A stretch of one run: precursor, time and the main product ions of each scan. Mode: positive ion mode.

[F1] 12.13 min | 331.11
[331.29|6.2 331.11|100.0 331.05|25.1 329.10|13.8 329.06|21.5 303.88|3.1 274.09|5.6 272.96|24.6 238.64|2.6 121.07|26.7 53.53|18.5]

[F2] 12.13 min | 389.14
[389.29|10.9 389.14|100.0 389.09|13.1 387.21|16.4 387.09|14.6 387.08|17.5 362.08|14.2 331.16|10.6 310.39|22.3 303.10|10.2 292.65|14.2 291.14|16.8 241.32|13.5 233.19|21.9 232.93|15.7 189.04|14.2 178.32|13.1 176.07|15.0 172.01|9.9 148.98|18.2 108.03|13.1 84.45|19.0]

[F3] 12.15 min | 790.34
[790.33|100.0 746.87|32.3 731.28|77.9 727.50|33.8 720.32|46.3 639.34|33.1 632.39|33.1 607.34|36.0 573.20|35.3 448.76|32.3 430.79|30.2 329.15|31.6 270.90|44.8 252.90|31.6 226.89|80.1 185.02|39.0 184.02|32.3 158.91|47.8 124.05|34.6 109.07|39.0 72.27|33.1 48.50|31.6]

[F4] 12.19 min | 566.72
[465.29|6.3 371.07|6.0 346.07|5.5 315.06|6.9 312.26|6.0 312.23|10.1 298.82|7.0 284.18|5.3 227.89|13.5 226.89|100.0 221.09|6.5 213.86|6.6 175.10|5.7 158.92|23.9 148.08|7.0 147.91|5.8 147.18|6.6 146.57|5.5 140.29|5.5 135.07|6.3 117.04|5.8 84.48|6.0]

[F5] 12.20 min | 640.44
[640.44|100.0 637.70|26.0 637.21|24.9 584.14|29.7 581.22|26.0 541.31|26.0 515.74|26.0 513.27|26.0 457.48|24.9 379.14|25.5 371.16|30.9 356.24|45.5 343.14|26.0 330.25|30.3 305.00|29.1 251.05|24.9 227.14|24.9 226.89|42.4 195.07|32.1 194.14|24.9 191.06|28.5 158.92|29.7]

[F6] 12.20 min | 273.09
[273.09|13.0 237.83|34.8 219.69|29.3 191.12|27.2 190.80|37.0 178.56|5.4 176.09|17.4 160.03|50.0 134.96|100.0 130.97|46.7 111.01|44.6]

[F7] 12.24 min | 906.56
[842.40|49.5 835.39|25.3 766.26|38.7 566.71|60.2 566.66|25.8 498.75|69.9 492.99|25.3 465.08|25.8 449.61|28.0 431.78|37.1 430.78|96.8 403.22|31.7 362.82|100.0 360.05|24.7 297.09|31.7 239.14|25.3 226.92|35.5 226.89|76.9 225.21|24.7 195.09|26.3 175.10|25.8 109.07|31.2]

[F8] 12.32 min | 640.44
[640.50|43.6 640.43|85.1 637.33|100.0 561.21|51.1 527.11|47.9 521.16|47.9 498.18|47.9 496.20|47.9 486.21|47.9 478.76|46.8 430.79|47.9 400.03|53.2 371.11|47.9 356.31|42.6 339.25|44.7 328.23|42.6 322.11|54.2 265.06|46.8 242.85|46.8 226.88|80.9 165.04|43.6 139.08|45.8]

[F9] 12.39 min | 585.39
[585.66|9.4 585.40|100.0 585.30|9.1 583.37|46.3 582.31|9.1 582.27|11.0 579.91|11.2 579.20|10.7 552.59|9.8 518.32|11.6 505.22|9.1 499.15|9.4 427.03|9.4 385.05|10.7 375.22|11.4 353.16|11.0 293.05|9.1 243.87|10.7 226.89|16.4 209.03|11.9 153.12|11.9 133.04|13.0]

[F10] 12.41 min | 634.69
[632.28|5.5 631.30|5.6 631.25|8.0 567.28|5.7 527.34|5.5 495.25|5.6 473.30|6.1 433.15|5.7 362.82|9.5 349.08|5.2 294.85|10.4 227.94|6.2 227.89|5.8 226.95|5.2 226.89|100.0 226.70|5.2 197.03|8.0 185.50|5.3 159.92|6.7 158.92|18.8 153.34|5.6 101.36|8.1]

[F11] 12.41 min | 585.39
[585.39|100.0 583.75|14.5 583.37|24.1 583.18|14.8 552.94|12.6 550.17|14.5 527.71|15.4 487.17|13.3 431.13|13.3 399.02|13.0 385.15|13.0 385.07|14.5 311.07|13.9 310.87|15.1 297.91|13.3 281.82|12.6 258.19|13.9 243.88|23.8 226.88|13.5 174.88|15.7 158.92|14.5 90.95|19.9]

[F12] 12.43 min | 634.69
[603.19|5.1 598.24|6.0 453.05|6.4 433.10|5.2 430.81|5.4 397.10|5.1 366.81|5.3 364.81|6.2 362.85|5.5 362.82|12.4 296.86|5.1 294.85|7.9 260.16|9.4 227.89|8.8 226.89|100.0 213.10|6.5 194.71|5.3 191.09|6.0 158.92|24.9 157.93|5.1 135.01|5.0 109.07|5.1]

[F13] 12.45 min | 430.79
[431.14|8.5 429.12|7.9 406.51|10.3 387.87|8.9 378.81|6.6 373.57|7.6 369.09|7.2 367.19|7.4 367.06|8.9 317.13|6.4 316.10|6.8 250.04|6.8 227.89|6.6 226.89|23.6 181.03|7.4 158.92|100.0 107.04|9.1 90.95|10.1 84.87|8.3 84.84|6.8 79.96|6.6 50.71|7.9]

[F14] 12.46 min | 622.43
[622.50|19.9 622.43|100.0 622.25|19.7 620.60|7.7 620.39|10.0 555.25|7.6 553.12|8.3 421.04|7.6 339.24|20.2 338.24|23.9 334.19|7.4 311.20|35.3 304.32|9.8 287.13|7.2 256.32|8.1 242.87|10.0 226.88|19.7 216.86|7.6 211.08|10.4 158.92|9.7 120.26|7.9 101.47|7.6]

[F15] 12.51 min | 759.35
[759.35|76.0 757.36|41.3 756.34|43.0 755.27|42.1 699.25|62.8 644.43|38.8 619.31|38.8 591.19|37.2 575.24|60.4 499.34|47.1 489.27|58.7 429.68|52.9 365.27|40.5 352.80|60.4 297.04|38.0 290.53|44.6 226.89|96.7 195.04|34.7 184.02|100.0 171.08|38.0 122.10|38.0 92.24|37.2]

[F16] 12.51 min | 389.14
[389.19|14.7 389.14|100.0 387.12|13.0 387.07|15.8 369.09|13.0 342.66|11.3 341.08|12.7 339.51|14.7 334.08|11.6 333.12|17.5 315.00|13.7 297.29|19.9 297.24|13.0 296.27|12.0 296.24|13.4 289.12|14.4 276.04|14.0 252.69|11.0 192.01|15.4 172.29|14.0 145.06|11.0 139.59|11.6]

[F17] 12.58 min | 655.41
[655.50|13.5 655.40|100.0 653.49|9.5 653.39|12.2 652.43|9.5 652.20|9.5 651.72|9.9 608.27|9.1 531.67|10.5 397.11|10.5 381.19|9.5 359.11|8.6 333.09|9.7 321.06|9.5 315.07|8.6 314.95|8.6 270.94|9.7 226.89|15.6 226.86|10.9 210.85|10.1 170.44|8.8 158.92|10.1]

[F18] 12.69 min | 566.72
[565.21|19.5 565.18|15.6 564.24|8.8 564.15|8.6 535.66|8.5 509.16|7.4 446.16|7.3 445.29|8.6 437.19|7.4 375.22|7.1 333.22|8.8 329.15|9.3 277.10|10.3 227.89|10.0 226.89|100.0 226.19|6.9 203.12|6.9 158.92|42.0 91.77|7.1 53.93|7.3 52.43|7.8 49.15|9.5]

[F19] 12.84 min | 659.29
[659.24|18.7 658.92|16.1 657.79|16.8 657.41|32.9 657.30|15.8 657.28|30.0 656.42|31.9 656.26|13.9 621.74|16.8 621.27|14.8 592.33|27.7 591.32|100.0 486.19|14.5 454.03|14.2 434.76|15.8 411.15|13.5 387.05|13.9 365.04|13.9 363.83|13.5 323.07|14.8 270.97|14.2 226.88|24.2]

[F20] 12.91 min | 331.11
[331.11|100.0 331.05|29.0 291.06|38.7 284.20|29.0 272.19|21.0 245.03|24.2 241.19|28.2 197.82|25.0 174.99|37.9 134.46|13.7 130.12|26.6 120.05|31.4 91.97|15.3]

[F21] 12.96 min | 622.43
[622.43|100.0 622.24|31.5 549.83|31.5 519.16|25.9 473.18|26.4 431.80|23.0 409.09|24.7 363.15|24.7 362.86|24.2 362.82|33.7 338.26|28.7 311.20|50.6 268.88|23.0 253.03|21.9 249.04|28.7 230.87|29.8 226.89|79.2 216.86|23.6 158.92|24.2 88.98|22.5 61.81|29.2 55.06|23.0]

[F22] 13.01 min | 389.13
[389.19|26.7 389.14|100.0 387.16|26.1 387.11|27.3 360.02|18.8 333.06|12.5 296.25|13.1 293.05|16.5 291.08|17.0 277.09|18.8 260.26|18.8 252.06|26.7 249.14|18.2 237.00|14.8 226.52|18.8 184.92|18.8 184.01|15.3 153.00|21.0 134.06|18.8 120.95|19.3 110.76|18.8 91.03|29.5]

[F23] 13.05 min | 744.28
[744.28|35.1 741.41|20.7 731.41|22.7 702.26|43.8 701.29|29.8 701.25|100.0 603.30|20.3 461.07|28.9 362.82|32.6 305.02|19.8 279.19|45.0 270.90|19.4 226.89|42.6 184.02|59.1 176.99|20.7 176.02|19.8 163.96|50.0 161.03|21.5 158.92|20.7 146.94|55.8 134.96|19.8 65.56|19.4]

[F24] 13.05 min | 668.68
[668.41|27.8 668.34|37.7 666.37|28.5 599.20|30.5 463.82|29.2 463.05|34.4 445.38|44.4 439.09|33.1 430.84|27.1 430.79|100.0 425.75|27.8 410.07|33.1 311.13|39.7 297.08|33.8 295.01|33.8 288.98|27.8 283.17|30.5 228.88|60.3 226.89|47.0 191.99|29.8 176.03|27.1 158.92|26.5]

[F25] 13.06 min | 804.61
[804.36|57.6 802.45|31.7 802.35|100.0 743.29|34.5 626.64|31.7 556.68|28.8 528.86|33.8 524.76|36.0 498.76|34.5 430.85|37.4 430.79|96.4 400.08|33.8 362.32|34.5 270.90|29.5 258.82|28.8 227.89|36.7 200.89|34.5 184.02|35.3 183.65|32.4 139.05|38.8 104.07|30.2 61.22|41.0]

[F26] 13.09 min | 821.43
[821.47|16.2 818.35|14.1 796.36|13.0 760.31|26.0 755.27|18.1 686.28|15.9 500.22|17.8 478.98|12.7 434.76|25.1 430.79|14.6 415.05|15.4 298.82|12.7 243.87|13.0 228.89|13.2 226.89|36.5 185.02|19.7 184.02|100.0 163.89|16.2 154.14|15.4 123.07|13.5 104.07|13.2 65.34|13.0]

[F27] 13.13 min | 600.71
[598.44|13.8 597.42|9.8 526.71|7.3 498.75|11.6 474.75|7.1 431.81|15.7 430.79|36.1 394.91|8.6 366.79|7.1 363.84|9.8 362.82|56.0 348.18|9.8 313.24|7.1 294.86|12.4 259.10|11.1 242.85|7.3 226.89|100.0 200.35|7.4 159.68|7.8 158.92|28.7 151.52|10.2 83.46|8.3]

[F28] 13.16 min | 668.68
[638.66|8.8 634.84|8.6 634.69|19.3 575.66|9.4 567.71|9.7 566.73|26.1 542.33|10.3 498.76|33.0 430.79|75.6 378.68|10.9 362.82|55.5 324.30|8.6 294.86|28.6 227.89|10.3 226.92|9.0 226.89|100.0 211.25|8.6 194.03|8.8 136.38|8.6 92.55|11.6 71.96|9.4 60.98|9.2]

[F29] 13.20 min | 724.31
[585.36|28.6 584.34|45.1 583.34|100.0 397.15|27.2 364.15|36.6 360.20|30.1 360.15|30.1 359.15|31.4 328.17|33.3 303.00|25.3 286.13|23.9 272.64|32.4 226.88|96.2 187.10|23.0 186.09|23.5 184.02|97.7 146.94|23.0 141.12|30.1 135.08|28.6 124.81|25.8 99.09|23.0 80.12|26.3]

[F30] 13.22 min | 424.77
[414.66|51.7 389.13|67.8 354.49|55.2 342.75|56.3 314.11|51.7 295.95|51.7 274.94|63.2 261.08|64.4 255.05|62.1 248.43|65.5 240.19|55.2 234.89|62.1 220.87|100.0 189.96|59.8 163.99|72.4 162.97|58.6 160.45|62.1 148.67|66.7 140.92|52.9 123.43|52.9 90.95|58.6 70.16|57.5]

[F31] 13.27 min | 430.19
[430.26|35.8 430.19|47.3 430.16|32.7 422.19|52.1 421.68|33.3 417.70|36.4 407.10|76.4 364.08|36.4 359.78|36.4 339.12|33.9 327.13|32.1 291.56|37.0 284.52|33.3 281.58|31.5 275.07|38.2 260.50|32.1 251.50|31.5 244.57|37.0 214.86|100.0 184.02|31.5 162.93|33.9 159.00|33.9]

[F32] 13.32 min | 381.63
[367.09|55.9 360.08|37.8 359.09|42.5 344.44|40.2 343.09|66.2 342.08|50.4 341.08|100.0 338.79|38.6 333.04|40.9 321.15|48.8 313.11|38.6 310.93|37.8 309.94|38.6 298.82|41.7 297.03|42.5 289.83|42.5 280.28|42.5 266.52|37.0 250.86|59.9 189.50|37.0 180.91|39.4 153.01|39.4]

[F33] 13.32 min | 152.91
[138.92|53.4 122.05|36.9 116.90|100.0 113.93|47.6 107.03|39.8 98.95|38.8 92.88|30.1 89.55|31.1 66.53|34.0 45.74|4.9]

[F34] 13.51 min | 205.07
[198.88|28.3 182.89|39.6 174.93|48.1 169.98|41.5 163.09|35.8 160.39|63.2 156.93|33.0 155.94|35.8 145.03|37.7 139.93|30.2 138.92|100.0 134.53|16.0 130.94|12.3 126.94|23.6 124.94|50.0 122.93|29.2 120.92|27.4 109.70|18.9 109.06|11.3 108.93|43.4 99.23|4.7 98.58|17.0]

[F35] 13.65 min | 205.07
[194.85|36.3 187.76|11.0 187.07|19.8 184.92|46.1 175.06|17.6 174.95|39.6 174.93|45.0 166.66|60.4 156.93|100.0 152.91|70.3 148.89|40.6 137.99|49.4 135.02|38.5 134.90|40.6 134.37|53.9 124.02|57.1 121.61|18.7 121.25|11.0 120.92|79.1 113.93|67.0 104.92|41.7 80.00|42.8]

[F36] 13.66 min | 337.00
[314.84|33.5 313.14|29.0 312.85|30.9 294.83|68.4 292.81|31.6 287.31|30.3 278.82|46.7 276.83|100.0 258.85|35.5 254.97|31.6 254.76|29.0 245.30|32.9 244.76|30.3 238.84|27.6 234.98|25.7 224.09|29.6 224.07|34.9 222.45|30.9 220.35|31.6 214.98|28.3 200.95|25.7 127.61|30.3]

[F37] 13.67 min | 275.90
[236.87|17.0 234.92|18.5 234.88|100.0 220.87|18.9 219.87|16.6 216.88|55.2 216.42|16.2 212.85|16.2 207.86|20.1 203.89|16.6 201.86|27.4 198.87|25.1 193.90|17.0 191.89|18.2 189.89|17.0 180.90|16.6 178.87|19.3 162.90|19.3 141.71|19.3 132.86|16.6 79.59|17.8 54.87|17.0]

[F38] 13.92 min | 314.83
[315.10|36.3 312.84|35.5 296.83|69.3 294.84|100.0 283.35|38.7 278.83|35.5 276.83|55.7 272.90|43.6 270.35|40.3 268.85|41.9 260.85|49.2 258.87|40.3 258.84|55.7 257.53|37.1 252.96|41.1 244.99|44.4 241.87|57.3 216.88|41.9 203.86|38.7 202.03|45.2 162.95|41.9 149.04|45.2]

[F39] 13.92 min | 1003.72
[945.71|15.0 944.73|31.8 943.81|35.5 943.71|100.0 921.74|22.4 879.30|16.8 769.42|32.7 675.74|14.0 171.53|4.7 70.82|15.0]

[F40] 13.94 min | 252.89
[252.89|32.2 252.79|34.8 236.89|35.6 235.89|30.4 234.88|100.0 221.85|40.0 218.86|33.0 216.92|37.4 216.88|57.4 216.57|35.6 213.86|37.4 209.89|47.8 201.87|34.8 198.87|48.7 195.98|37.4 186.87|40.9 157.95|37.4 132.19|28.7 129.67|33.9 120.92|28.7 119.05|40.9 46.05|44.3]

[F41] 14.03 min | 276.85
[275.20|26.1 254.81|24.6 252.89|100.0 250.34|23.6 249.89|26.1 235.39|26.1 234.88|82.8 231.36|25.6 230.86|24.6 216.88|42.8 213.92|27.6 208.88|22.2 206.90|30.1 198.84|23.6 166.88|23.6 166.51|22.7 161.01|26.6 152.91|26.6 134.92|28.6 134.91|23.2 124.96|25.1 51.90|34.0]

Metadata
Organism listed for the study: Bryozoans and Tunicates
Mass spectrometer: maXis
Study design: Benthic interaction samples (mostly bryozoans and tunicates) were collected from ARMS plates in Moorea.
Preparation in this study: Extracted with ethyl acetate and methanol; UPLC-MS/MS on a Bruker maXis qTOF.
Setting: ARMS plates, Moorea, Pacific Ocean
Method: UPLC-MS/MS qTOF maXis
Extract: ethyl acetate and methanol
Data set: Moorea Interactions 2014 UPLC-MS/MS qTOF Maxis
Accession: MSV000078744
